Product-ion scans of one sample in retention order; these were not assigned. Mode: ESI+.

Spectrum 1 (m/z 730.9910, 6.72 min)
<x>686.433 687.440 685.444 688.441 704.422 509.666 664.440 351.222 688.777 117.079</x>
<intensity>100 43 14 8 6 6 6 5 5 4</intensity>

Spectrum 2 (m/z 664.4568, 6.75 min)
<x>495.268 551.325 439.202 383.142 552.336 440.211 607.385 496.272 384.138 608.390</x>
<intensity>100 87 63 39 30 25 24 21 13 11</intensity>

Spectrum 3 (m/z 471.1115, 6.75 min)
<x>172.113 173.112 116.043 284.011 291.243 468.335 233.103 286.056 256.217 409.274</x>
<intensity>100 21 19 13 9 9 9 8 6 6</intensity>

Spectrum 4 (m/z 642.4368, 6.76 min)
<x>405.478 166.082 421.236 144.075 314.210 133.091 286.181 368.182 623.125 277.178</x>
<intensity>100 87 87 76 71 69 64 60 58 56</intensity>

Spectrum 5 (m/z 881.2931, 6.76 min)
<x>471.106 473.104 172.112 472.108 474.104 116.045 475.102 286.038 217.101 288.036</x>
<intensity>100 75 26 22 16 8 6 5 5 3</intensity>

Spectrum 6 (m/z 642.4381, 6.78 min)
<x>177.102 243.126 613.333 378.205 396.228 171.014 288.195 341.002 515.367 261.129</x>
<intensity>100 78 69 64 64 60 60 58 58 56</intensity>

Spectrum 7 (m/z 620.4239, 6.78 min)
<x>240.968 523.269 377.227 89.045 188.101 170.931 331.175 469.385 130.101 579.322</x>
<intensity>100 69 59 58 55 52 48 45 44 42</intensity>

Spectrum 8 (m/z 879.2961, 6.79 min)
<x>471.107 473.107 472.108 172.112 217.102 474.102 475.092 287.168 520.182 174.104</x>
<intensity>100 83 48 36 27 14 9 9 9 6</intensity>

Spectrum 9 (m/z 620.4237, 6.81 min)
<x>620.417 240.955 242.967 188.101 411.142 421.237 259.114 409.155 176.052 577.330</x>
<intensity>100 7 6 6 5 5 5 5 5 5</intensity>

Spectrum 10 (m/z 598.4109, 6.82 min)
<x>377.218 596.290 146.103 221.131 177.102 439.804 89.047 213.012 569.322 228.128</x>
<intensity>100 74 72 68 63 58 53 53 51 49</intensity>

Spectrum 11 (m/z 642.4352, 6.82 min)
<x>642.430 144.068 628.964 166.082 475.217 89.051 134.094 232.132 85.089 598.366</x>
<intensity>100 11 10 10 9 8 8 8 7 7</intensity>

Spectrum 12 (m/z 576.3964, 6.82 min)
<x>537.305 81.062 177.111 347.181 574.413 408.244 432.244 348.172 489.284 379.222</x>
<intensity>100 87 87 87 81 78 76 68 65 59</intensity>

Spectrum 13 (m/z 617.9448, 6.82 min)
<x>240.952 577.336 576.400 288.206 305.156 85.089 249.076 411.172 412.155 222.950</x>
<intensity>100 88 69 65 65 63 57 57 57 53</intensity>

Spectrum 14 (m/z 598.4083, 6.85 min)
<x>598.402 596.301 133.075 287.168 443.232 595.870 129.041 291.276 309.177 569.899</x>
<intensity>100 11 4 3 3 3 3 3 3 3</intensity>

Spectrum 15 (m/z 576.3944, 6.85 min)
<x>144.072 177.107 574.305 527.388 235.044 295.151 445.193 543.266 558.032 390.131</x>
<intensity>100 97 97 92 86 81 81 75 72 69</intensity>

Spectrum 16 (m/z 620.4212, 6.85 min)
<x>577.334 579.316 409.145 617.963 617.449 550.634 320.338 427.289 465.265 411.133</x>
<intensity>100 65 62 62 59 55 48 47 47 45</intensity>

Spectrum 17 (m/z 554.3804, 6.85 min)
<x>554.374 551.625 550.639 273.108 499.345 551.379 199.097 333.405 298.335 142.047</x>
<intensity>100 7 4 4 4 4 3 3 3 3</intensity>

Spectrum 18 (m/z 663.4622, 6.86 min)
<x>551.329 495.266 439.203 383.139 496.266 607.393 552.334 608.396 327.078 440.205</x>
<intensity>100 91 47 39 35 31 23 19 14 12</intensity>

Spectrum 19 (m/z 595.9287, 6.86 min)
<x>166.090 529.366 322.234 313.281 551.307 471.306 477.581 428.317 219.093 221.164</x>
<intensity>100 100 97 92 73 70 62 59 57 57</intensity>

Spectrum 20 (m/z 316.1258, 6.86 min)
<x>260.058 316.122 261.057 300.099 154.013 231.210 135.107 189.084 262.060 156.011</x>
<intensity>100 42 19 14 14 13 12 12 12 11</intensity>

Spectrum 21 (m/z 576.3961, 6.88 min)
<x>144.075 331.173 491.582 242.986 445.192 117.017 172.115 241.953 441.300 378.203</x>
<intensity>100 95 92 79 71 66 66 66 63 61</intensity>

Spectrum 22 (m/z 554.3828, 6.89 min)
<x>551.626 550.623 552.635 345.262 155.105 179.092 333.194 111.108 259.123 270.176</x>
<intensity>100 88 49 31 31 28 27 25 23 23</intensity>

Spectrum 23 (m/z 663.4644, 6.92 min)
<x>495.266 551.327 439.204 383.142 607.390 552.334 496.267 440.204 608.394 553.334</x>
<intensity>100 69 57 31 27 23 20 16 14 7</intensity>

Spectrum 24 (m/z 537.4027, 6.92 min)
<x>260.165 286.181 370.214 187.096 229.149 305.277 534.368 369.209</x>
<intensity>100 63 46 44 44 44 39 33</intensity>

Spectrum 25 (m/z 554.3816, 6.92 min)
<x>554.374 551.633 550.615 552.635 283.152 444.278 289.158 551.447 393.301 497.257</x>
<intensity>100 28 14 14 11 10 8 7 6 6</intensity>

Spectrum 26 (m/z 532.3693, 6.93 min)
<x>475.243 525.288 488.211 529.329 261.251 143.013 413.423</x>
<intensity>100 85 73 70 63 55 55</intensity>

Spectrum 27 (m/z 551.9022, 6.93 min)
<x>298.348 288.205 111.101 549.631 443.741 245.127 177.110 286.196 212.110 550.280</x>
<intensity>100 67 50 50 48 47 45 36 33 26</intensity>

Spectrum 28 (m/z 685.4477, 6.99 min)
<x>685.441 643.297 644.297 683.241 645.308 496.277 608.383 156.961 551.343 682.626</x>
<intensity>100 11 1 1 1 1 1 1 1 1</intensity>

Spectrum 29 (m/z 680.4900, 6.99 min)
<x>495.268 551.334 607.390 439.205 663.447 643.298 496.274 383.134 327.081 552.326</x>
<intensity>100 89 67 58 31 28 26 23 16 16</intensity>

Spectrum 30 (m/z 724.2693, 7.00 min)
<x>685.440 686.443 683.238 685.235 551.328 495.269 684.241 607.400 608.404 667.201</x>
<intensity>100 35 13 6 5 4 3 3 3 3</intensity>

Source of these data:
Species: Pseudomonas aeruginosa
Instrument: microTOF LC
Sample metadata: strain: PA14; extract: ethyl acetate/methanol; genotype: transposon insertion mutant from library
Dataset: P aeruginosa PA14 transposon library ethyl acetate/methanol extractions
